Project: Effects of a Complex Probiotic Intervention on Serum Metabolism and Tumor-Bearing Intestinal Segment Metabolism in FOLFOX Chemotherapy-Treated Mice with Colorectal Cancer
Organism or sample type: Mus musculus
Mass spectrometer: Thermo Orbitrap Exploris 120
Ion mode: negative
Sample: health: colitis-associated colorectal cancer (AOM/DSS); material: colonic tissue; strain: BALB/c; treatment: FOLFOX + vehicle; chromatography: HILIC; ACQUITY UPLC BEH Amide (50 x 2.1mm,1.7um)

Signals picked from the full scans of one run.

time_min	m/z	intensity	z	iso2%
0.76	140.010	4.2e5	-	-
0.76	261.024	2.1e5	-	-
0.76	210.982	1.7e5	-	-
0.76	340.078	1.2e5	-	-
0.76	179.988	1.2e5	-	-
0.76	304.102	1.1e5	-	-
0.76	428.085	1.0e5	-	-
0.76	188.046	9.2e4	-	-
0.76	382.062	8.9e4	-	-
0.76	325.088	7.1e4	-	-
0.77	261.052	7.4e5	-	-
0.77	278.051	4.9e5	-	-
0.77	249.062	4.5e5	-	-
0.77	364.050	4.4e5	-	-
0.77	160.024	3.4e5	-	-
0.77	324.047	3.1e5	-	-
0.77	250.056	2.4e5	-	-
0.77	127.001	1.3e5	-	-
0.77	870.574	9.2e4	-	-
0.77	310.201	8.4e4	-	-
0.77	221.066	6.5e4	-	-
0.79	173.118	3.4e5	-	-
0.79	169.011	3.2e5	-	-
0.79	223.020	3.0e5	-	-
0.79	171.986	2.2e5	-	-
0.79	287.610	1.4e5	-	-
0.79	162.040	1.1e5	-	-
0.79	172.024	8.9e4	-	-
0.79	783.515	8.8e4	-	-
0.79	90.018	8.8e4	-	-
0.79	164.035	8.2e4	-	-
0.80	183.015	6.9e5	-	-
0.80	111.008	6.6e5	-	-
0.80	381.077	4.5e5	-	-
0.80	279.080	3.5e5	-	-
0.80	187.133	3.0e5	-	-
0.80	272.038	2.2e5	-	-
0.80	115.998	1.1e5	-	-
0.80	187.959	1.0e5	-	-
0.80	591.290	9.6e4	-	-
